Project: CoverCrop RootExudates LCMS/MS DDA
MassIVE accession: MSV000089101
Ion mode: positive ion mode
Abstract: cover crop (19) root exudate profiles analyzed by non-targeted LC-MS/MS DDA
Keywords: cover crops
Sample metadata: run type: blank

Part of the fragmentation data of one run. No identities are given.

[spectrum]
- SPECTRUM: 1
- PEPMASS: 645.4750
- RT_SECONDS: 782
(110.0453 50)
(178.0792 75)
(313.1837 63)
(327.0812 53)
(416.2731 100)
(461.3767 63)
(467.0912 70)
(494.1361 45)
(519.0256 48)
(629.2194 58)
(631.3863 50)

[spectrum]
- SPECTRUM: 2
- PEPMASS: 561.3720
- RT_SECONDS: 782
(64.9741 30)
(273.1947 36)
(275.0900 30)
(319.1929 41)
(417.2219 45)
(429.5059 33)
(431.2586 39)
(439.8228 35)
(446.1760 32)
(501.4120 42)
(520.3684 100)
(521.3884 50)
(544.3890 42)
(554.6147 92)

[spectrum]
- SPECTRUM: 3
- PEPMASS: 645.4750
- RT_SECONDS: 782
(79.0539 35)
(230.1507 38)
(249.1472 28)
(343.0690 28)
(389.2261 27)
(513.6031 37)
(520.3735 27)
(529.4342 32)
(556.3617 62)
(575.6629 42)
(577.2966 31)
(605.3536 46)
(626.4087 100)

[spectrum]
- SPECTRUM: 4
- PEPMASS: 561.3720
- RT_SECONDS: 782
(159.0220 39)
(249.1461 14)
(270.0184 11)
(326.1790 17)
(360.0373 13)
(400.3271 16)
(407.2347 11)
(445.3339 28)
(477.0807 13)
(526.2812 13)
(561.3701 100)

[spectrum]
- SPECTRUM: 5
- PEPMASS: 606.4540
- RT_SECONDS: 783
(151.0786 55)
(215.1338 35)
(256.8605 43)
(285.1111 94)
(392.3068 35)
(403.2831 49)
(409.2977 41)
(461.3073 39)
(491.3295 35)
(508.3343 100)
(547.4197 39)
(551.3387 59)
(566.3669 90)
(581.9849 41)

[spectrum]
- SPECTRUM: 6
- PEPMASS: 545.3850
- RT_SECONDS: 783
(115.9701 5)
(122.9172 4)
(133.0880 5)
(143.0904 4)
(167.9961 4)
(227.1352 4)
(250.1487 4)
(279.1659 5)
(294.1670 5)
(364.1758 7)
(460.3606 9)
(472.1256 6)
(504.4504 4)
(545.3895 100)

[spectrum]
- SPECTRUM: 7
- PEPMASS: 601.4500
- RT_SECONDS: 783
(89.0588 69)
(107.0811 54)
(133.0856 51)
(182.9917 63)
(213.1152 83)
(289.0166 100)
(290.1772 80)
(310.1903 51)
(348.2222 57)
(359.1866 57)
(385.1576 74)
(519.3937 60)
(519.4168 86)
(584.5165 54)

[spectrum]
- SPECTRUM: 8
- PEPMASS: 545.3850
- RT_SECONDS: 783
(111.1164 13)
(131.0158 39)
(139.9180 14)
(147.1213 13)
(239.2443 19)
(263.2010 17)
(297.1690 14)
(317.0367 12)
(359.3178 11)
(377.2174 20)
(467.0342 11)
(486.2276 11)
(528.3830 21)
(545.3868 100)

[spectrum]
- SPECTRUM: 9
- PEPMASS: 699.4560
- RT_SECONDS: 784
(235.0573 8)
(273.1723 9)
(275.1813 20)
(291.1137 7)
(365.2102 9)
(387.3186 42)
(464.1398 8)
(464.1554 9)
(512.2943 9)
(528.2866 9)
(598.9440 12)
(656.5624 8)
(664.4457 10)
(699.4506 100)

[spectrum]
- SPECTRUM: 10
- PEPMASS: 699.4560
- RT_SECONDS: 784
(243.1313 60)
(285.2777 57)
(359.1490 71)
(381.1858 51)
(400.0378 100)
(418.3416 51)
(444.9796 51)
(518.3618 94)
(582.7923 80)
(598.3597 57)
(637.5109 89)
(645.4163 57)
(655.3460 51)

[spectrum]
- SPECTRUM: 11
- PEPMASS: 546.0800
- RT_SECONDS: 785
(139.1125 74)
(210.1881 61)
(253.1613 66)
(263.1164 63)
(295.1899 95)
(300.8709 100)
(321.3111 55)
(336.2875 53)
(346.1802 68)
(415.1455 53)
(482.4905 53)
(500.2919 53)
(517.3040 55)
(528.3323 61)

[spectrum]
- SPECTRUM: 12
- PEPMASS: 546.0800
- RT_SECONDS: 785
(131.0391 29)
(145.0859 15)
(173.1198 19)
(205.9736 14)
(210.1905 100)
(216.0601 14)
(319.1685 18)
(320.2069 20)
(327.0776 19)
(426.2874 24)
(433.1281 15)
(447.4097 15)
(487.4017 17)
(500.2676 16)

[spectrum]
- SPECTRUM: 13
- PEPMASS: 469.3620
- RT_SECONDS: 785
(224.1553 97)
(283.2674 76)
(304.1887 62)
(315.1620 100)
(371.0349 62)
(392.2151 59)
(395.2733 53)
(396.2585 74)
(402.1514 76)
(429.3802 53)

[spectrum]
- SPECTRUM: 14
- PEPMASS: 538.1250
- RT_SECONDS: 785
(84.0836 20)
(120.0919 7)
(134.0855 7)
(207.0419 13)
(207.0481 31)
(223.0602 46)
(223.0736 61)
(281.0555 100)
(282.0594 12)
(338.2007 7)
(341.0224 7)
(400.9824 10)
(408.2385 9)
(497.3510 10)

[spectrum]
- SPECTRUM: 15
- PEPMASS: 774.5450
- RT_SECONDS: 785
(147.0722 4)
(205.0995 3)
(236.1687 3)
(328.1663 3)
(355.1844 4)
(370.2329 5)
(387.2266 3)
(432.2723 3)
(455.8780 5)
(686.4668 3)
(739.5913 3)
(774.5443 100)

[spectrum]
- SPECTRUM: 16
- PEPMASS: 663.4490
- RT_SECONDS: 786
(125.0339 100)
(186.1470 86)
(249.1121 41)
(287.1818 39)
(311.1399 49)
(379.2112 45)
(405.2039 86)
(495.2714 65)
(582.9608 43)
(601.4697 71)
(607.3997 57)
(607.4267 59)
(624.2499 39)
(635.1209 96)

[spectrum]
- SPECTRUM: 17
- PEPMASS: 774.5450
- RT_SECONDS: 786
(104.1116 4)
(237.1112 3)
(292.1834 2)
(505.4061 2)
(533.8090 2)
(550.9542 3)
(560.3857 5)
(601.4382 2)
(633.3372 4)
(646.3135 3)
(729.4550 2)
(738.4782 3)
(759.8366 2)
(774.5445 100)

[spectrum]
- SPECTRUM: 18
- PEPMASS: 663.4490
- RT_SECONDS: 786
(179.0211 65)
(199.1325 65)
(285.1906 65)
(298.1096 65)
(309.0851 74)
(336.6987 68)
(347.1866 97)
(377.0482 84)
(407.0785 100)
(436.8018 77)
(440.2105 77)
(453.2173 74)
(582.9668 77)
(603.1436 71)

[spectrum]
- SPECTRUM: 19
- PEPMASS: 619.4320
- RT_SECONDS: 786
(133.0844 5)
(279.2270 7)
(305.2048 4)
(323.1512 5)
(336.9463 6)
(354.2615 3)
(520.3440 4)
(537.9863 5)
(562.3965 4)
(573.2210 4)
(579.4276 3)
(588.4307 3)
(601.4005 3)
(619.4370 100)

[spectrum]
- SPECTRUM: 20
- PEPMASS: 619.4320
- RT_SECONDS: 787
(146.9921 100)
(236.1246 27)
(267.1660 27)
(272.9186 39)
(303.0667 43)
(373.1797 58)
(404.8889 28)
(409.2301 27)
(579.3031 27)
(582.0497 37)
(590.3541 37)
(601.3305 28)

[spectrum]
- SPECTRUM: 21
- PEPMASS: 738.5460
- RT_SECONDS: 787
(164.0105 5)
(201.1684 6)
(319.1756 47)
(408.9121 8)
(431.5309 5)
(459.1579 5)
(472.1946 6)
(475.3796 5)
(537.6449 5)
(595.3591 6)
(602.4934 6)
(692.3187 6)
(711.4568 6)
(738.5455 100)

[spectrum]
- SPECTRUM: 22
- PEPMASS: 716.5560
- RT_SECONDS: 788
(95.0887 5)
(241.1103 7)
(272.2749 5)
(300.2965 9)
(429.1071 5)
(473.0322 6)
(518.4878 5)
(536.5024 86)
(537.5095 28)
(554.5209 100)
(555.5099 15)
(555.5264 11)
(575.4533 6)
(577.5200 9)

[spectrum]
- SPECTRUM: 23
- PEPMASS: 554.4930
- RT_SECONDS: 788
(67.0541 6)
(135.1195 8)
(238.1533 5)
(255.8573 21)
(263.1709 6)
(264.2702 14)
(272.2587 13)
(282.2867 20)
(327.1932 5)
(481.3462 7)
(536.5046 100)
(536.5273 15)
(537.5020 8)
(537.5423 7)

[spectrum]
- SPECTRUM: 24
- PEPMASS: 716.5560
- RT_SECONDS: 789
(185.0518 8)
(281.0416 9)
(501.1558 4)
(536.5063 100)
(537.5170 39)
(554.5028 33)
(554.5236 22)
(554.5413 12)
(555.4974 7)
(555.5212 15)
(555.5391 11)
(576.5225 4)
(670.4833 7)
(716.5510 6)

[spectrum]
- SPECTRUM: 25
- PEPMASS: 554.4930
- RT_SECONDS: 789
(123.1233 14)
(238.2616 9)
(264.2657 12)
(272.2543 10)
(282.2636 11)
(282.2804 13)
(282.2939 12)
(300.7579 10)
(380.2492 7)
(518.5042 16)
(527.3380 6)
(536.5058 100)
(537.5101 21)
(537.5234 38)

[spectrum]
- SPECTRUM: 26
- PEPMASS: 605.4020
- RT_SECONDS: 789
(138.0299 11)
(199.1738 14)
(294.2056 12)
(320.1337 56)
(399.2375 12)
(469.3448 21)
(532.2913 11)
(533.4680 22)
(543.4453 13)
(551.3306 11)
(564.3361 14)
(565.3612 13)
(593.7385 14)
(605.3936 100)

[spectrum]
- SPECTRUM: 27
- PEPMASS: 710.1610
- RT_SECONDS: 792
(245.1230 1)
(389.2406 1)
(439.9106 2)
(542.1302 1)
(543.2814 2)
(547.4031 1)
(624.0056 2)
(634.4092 4)
(638.8101 1)
(669.0060 1)
(675.4838 2)
(710.1651 100)

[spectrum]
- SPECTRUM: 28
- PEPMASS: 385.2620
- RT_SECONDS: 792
(83.0869 39)
(103.0804 34)
(123.0788 39)
(171.0900 47)
(203.1774 31)
(228.8799 39)
(247.0320 57)
(273.1254 34)
(275.0832 43)
(286.2644 37)
(297.1755 40)
(337.2791 100)
(367.2229 34)
(367.2619 34)

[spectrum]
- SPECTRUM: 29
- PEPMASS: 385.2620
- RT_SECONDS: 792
(86.1052 67)
(101.0457 100)
(129.0685 70)
(165.0822 60)
(197.1296 67)
(209.1171 100)
(216.1745 63)
(292.2244 80)
(301.1445 80)
(341.0262 70)
(349.1203 63)
(385.2607 67)

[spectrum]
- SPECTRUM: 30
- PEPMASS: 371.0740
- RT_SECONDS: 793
(73.0435 4)
(73.0485 8)
(97.0687 5)
(133.0186 6)
(207.0340 8)
(217.0770 6)
(250.9729 8)
(265.0257 7)
(267.0002 100)
(267.9997 8)
(281.0345 5)
(281.0576 15)
(290.1387 7)
(324.1924 5)

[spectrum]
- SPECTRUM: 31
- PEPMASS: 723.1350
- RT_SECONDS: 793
(185.1184 3)
(254.1904 3)
(325.1557 3)
(327.2144 4)
(383.7642 3)
(402.0921 4)
(436.2697 3)
(441.2967 5)
(573.8654 4)
(582.4567 4)
(625.4886 3)
(663.4608 3)
(684.0581 6)
(723.1458 100)

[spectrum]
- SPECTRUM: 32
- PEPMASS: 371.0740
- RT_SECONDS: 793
(73.0480 24)
(73.0536 10)
(133.1071 6)
(149.0444 9)
(161.1369 7)
(167.0332 6)
(266.9982 100)
(267.0101 39)
(268.0013 14)
(268.0129 14)
(281.0555 14)
(282.0533 15)
(312.2399 8)
(355.0704 17)

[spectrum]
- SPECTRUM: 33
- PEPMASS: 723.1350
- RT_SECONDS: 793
(101.0561 4)
(250.9044 3)
(314.9570 3)
(349.2032 3)
(403.2178 3)
(443.2044 6)
(457.4098 4)
(505.1015 6)
(507.5447 9)
(564.4796 4)
(568.3558 3)
(578.8884 4)
(625.4930 4)
(723.1426 100)

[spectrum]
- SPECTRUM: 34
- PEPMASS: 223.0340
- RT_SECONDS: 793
(97.9696 14)
(99.9335 7)
(100.9333 20)
(120.0810 7)
(124.9743 20)
(133.0101 7)
(156.0595 7)
(165.0689 8)
(190.9982 30)
(191.0115 72)
(192.0015 21)
(207.0314 100)
(207.0405 44)
(208.0329 12)

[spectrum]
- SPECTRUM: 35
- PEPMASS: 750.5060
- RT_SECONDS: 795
(225.2595 71)
(303.1500 76)
(312.1587 68)
(463.1563 53)
(584.9084 82)
(635.3613 71)
(699.9715 100)
(733.5152 53)

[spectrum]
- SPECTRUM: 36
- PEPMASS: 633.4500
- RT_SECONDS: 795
(159.1420 15)
(191.0273 10)
(195.0687 16)
(274.1218 21)
(293.1784 10)
(445.3726 25)
(495.2903 13)
(505.3987 15)
(527.5134 24)
(573.4221 10)
(607.3788 13)
(633.4537 100)

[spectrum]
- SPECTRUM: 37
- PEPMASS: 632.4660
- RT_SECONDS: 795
(100.1106 80)
(192.1156 72)
(211.0919 72)
(321.2134 76)
(327.0862 72)
(387.9250 84)
(458.2261 92)
(550.9485 100)
(559.4190 80)
(573.4498 76)

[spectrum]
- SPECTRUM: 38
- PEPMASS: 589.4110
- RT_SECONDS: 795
(95.0877 64)
(320.2321 61)
(334.2094 88)
(388.3611 61)
(462.3134 67)
(522.2515 64)
(549.3630 61)
(574.3288 100)

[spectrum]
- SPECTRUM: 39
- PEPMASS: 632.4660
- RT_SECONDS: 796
(105.0736 15)
(117.0886 17)
(133.1045 19)
(147.0650 14)
(162.9965 15)
(342.2536 22)
(361.2448 20)
(448.2950 16)
(481.8210 35)
(570.3823 19)
(573.5497 24)
(615.3654 23)
(615.4577 15)
(632.4615 100)

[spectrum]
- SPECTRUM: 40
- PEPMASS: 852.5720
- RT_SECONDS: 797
(222.0754 7)
(223.0605 9)
(247.1323 20)
(355.0688 13)
(355.0850 8)
(355.1320 7)
(356.0710 10)
(429.0927 18)
(429.1326 8)
(491.0586 8)
(569.8599 11)
(735.4727 7)
(795.5106 8)
(852.5745 100)

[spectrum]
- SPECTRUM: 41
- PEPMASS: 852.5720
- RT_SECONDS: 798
(223.0723 9)
(281.0533 13)
(297.0854 12)
(299.0651 11)
(356.0741 10)
(371.1003 10)
(372.0796 10)
(373.1056 9)
(407.3607 22)
(429.0946 100)
(445.1302 13)
(446.1228 11)
(852.5613 77)
(852.5842 35)

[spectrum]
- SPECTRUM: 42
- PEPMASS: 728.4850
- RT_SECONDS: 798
(194.0536 48)
(221.0859 100)
(339.2064 43)
(373.3019 41)
(390.2807 43)
(411.2944 45)
(452.3008 48)
(560.2857 68)
(647.9839 43)
(679.4824 79)
(684.4506 43)
(700.5383 55)
(701.4733 48)

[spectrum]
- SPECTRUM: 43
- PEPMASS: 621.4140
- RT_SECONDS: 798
(107.0924 11)
(294.2129 29)
(337.2881 17)
(365.1880 10)
(381.2672 10)
(382.2173 9)
(452.2492 10)
(483.1660 10)
(507.3737 10)
(621.4167 100)

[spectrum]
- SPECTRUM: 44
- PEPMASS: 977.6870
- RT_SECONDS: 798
(613.4423 3)
(646.3185 2)
(664.9407 23)
(691.0334 8)
(885.6350 3)
(977.6761 100)

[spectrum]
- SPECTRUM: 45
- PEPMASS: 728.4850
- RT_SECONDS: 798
(59.0606 6)
(97.0997 5)
(126.0873 7)
(139.9577 8)
(237.1644 5)
(309.2636 7)
(445.2675 7)
(500.4386 5)
(515.3534 8)
(550.9031 8)
(572.4612 6)
(586.5500 6)
(710.6352 6)
(728.4810 100)

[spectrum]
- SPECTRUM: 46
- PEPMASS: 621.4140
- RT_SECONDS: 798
(113.1261 19)
(236.1473 25)
(309.2169 20)
(317.2211 100)
(343.2237 17)
(365.2357 17)
(419.3553 19)
(433.3277 23)
(481.3373 23)
(484.1346 20)
(533.3707 20)
(575.3931 29)
(603.4208 20)
(607.2284 16)

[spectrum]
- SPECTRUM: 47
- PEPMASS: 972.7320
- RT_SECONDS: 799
(95.0798 6)
(227.1896 9)
(227.2031 45)
(227.2180 10)
(228.2117 5)
(371.1034 5)
(741.4964 6)
(868.2015 4)
(972.7238 100)

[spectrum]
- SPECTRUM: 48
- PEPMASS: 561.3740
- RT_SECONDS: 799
(96.0879 34)
(107.0403 36)
(155.0590 45)
(181.9454 38)
(267.9619 38)
(293.8762 57)
(345.1203 36)
(376.3878 100)
(439.8216 36)
(457.8626 33)
(525.3767 36)
(525.4017 36)
(543.3245 57)
(550.7714 41)

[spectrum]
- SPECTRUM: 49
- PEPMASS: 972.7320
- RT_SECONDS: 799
(227.2014 15)
(227.2108 25)
(285.1876 6)
(403.3232 5)
(496.0079 5)
(658.1810 5)
(664.2886 6)
(787.4905 4)
(972.7192 100)

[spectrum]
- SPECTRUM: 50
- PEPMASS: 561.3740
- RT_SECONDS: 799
(223.1620 47)
(237.1387 53)
(248.9523 53)
(277.0669 50)
(288.2040 55)
(325.0484 63)
(347.1884 50)
(413.0114 74)
(481.1880 82)
(498.2762 50)
(499.3020 63)
(502.9811 100)
(518.4196 92)
(543.3284 66)

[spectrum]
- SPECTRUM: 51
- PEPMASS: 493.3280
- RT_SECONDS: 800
(206.1117 6)
(209.1690 5)
(231.2208 6)
(237.1154 5)
(293.1888 4)
(327.2500 100)
(327.2682 42)
(328.2647 35)
(349.2249 14)
(350.2352 4)
(391.2608 6)
(403.2501 5)
(453.2427 5)
(493.3218 4)

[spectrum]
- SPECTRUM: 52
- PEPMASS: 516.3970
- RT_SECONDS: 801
(126.9800 60)
(198.1366 70)
(243.1393 43)
(251.1745 57)
(261.1480 51)
(289.2226 43)
(305.2120 43)
(318.9550 51)
(340.4044 45)
(429.1699 45)
(466.4069 66)
(471.3413 100)
(500.4000 51)
(516.4022 62)

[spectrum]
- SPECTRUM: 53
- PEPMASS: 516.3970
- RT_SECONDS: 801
(105.0700 58)
(125.0130 42)
(149.0886 100)
(229.1684 92)
(280.6921 54)
(288.1883 56)
(298.1684 58)
(315.1752 40)
(327.2556 92)
(416.2956 94)
(475.3478 40)
(476.3736 36)
(488.1573 38)
(499.2579 56)

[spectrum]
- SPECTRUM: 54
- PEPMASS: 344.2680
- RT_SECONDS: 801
(107.9715 42)
(127.0734 47)
(139.1178 47)
(173.0878 42)
(191.1404 49)
(205.1553 47)
(272.1981 59)
(273.2089 94)
(274.2157 100)
(275.1432 52)
(299.1718 47)
(304.1388 45)
(327.2232 49)
(328.2660 85)

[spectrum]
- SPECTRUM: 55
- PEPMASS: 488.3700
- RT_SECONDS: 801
(60.0545 5)
(99.1157 4)
(113.0621 6)
(173.1425 5)
(216.1381 5)
(239.1448 5)
(327.2505 100)
(327.2637 84)
(328.2602 46)
(377.2528 6)
(380.7561 5)
(402.3713 8)
(416.3105 5)
(453.3239 9)

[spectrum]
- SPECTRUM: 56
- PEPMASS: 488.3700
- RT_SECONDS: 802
(57.0731 9)
(105.0737 5)
(137.1373 6)
(163.0291 6)
(228.1441 4)
(286.1819 6)
(317.2108 5)
(323.2067 4)
(327.2472 46)
(327.2588 100)
(328.2563 25)
(328.7048 4)
(447.3525 5)
(488.3761 38)

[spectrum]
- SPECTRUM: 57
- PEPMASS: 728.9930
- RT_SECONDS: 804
(106.9663 4)
(124.1197 4)
(193.1171 3)
(221.0852 5)
(224.1656 3)
(437.2394 4)
(503.3312 7)
(511.3968 3)
(564.3535 4)
(666.4672 3)
(687.4256 4)
(687.9277 4)
(708.5842 7)
(729.0004 100)

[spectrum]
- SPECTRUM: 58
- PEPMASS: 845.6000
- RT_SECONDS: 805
(191.1886 2)
(356.2903 1)
(365.1575 1)
(619.3701 1)
(698.4385 1)
(753.3133 2)
(800.4749 1)
(819.4926 1)
(845.5970 100)

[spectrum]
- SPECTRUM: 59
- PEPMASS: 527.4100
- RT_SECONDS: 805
(89.0603 79)
(133.0859 95)
(245.1140 48)
(255.2113 48)
(295.1641 52)
(298.2906 45)
(371.7884 74)
(409.1792 50)
(428.3605 48)
(438.1069 57)
(444.9778 100)
(500.2996 62)
(510.3829 55)
(510.4586 50)

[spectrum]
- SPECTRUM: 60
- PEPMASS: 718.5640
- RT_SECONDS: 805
(293.2120 7)
(372.1104 3)
(384.0826 3)
(538.5242 100)
(539.5222 17)
(556.5320 47)
(557.5118 3)
(557.5316 10)
(557.5534 5)
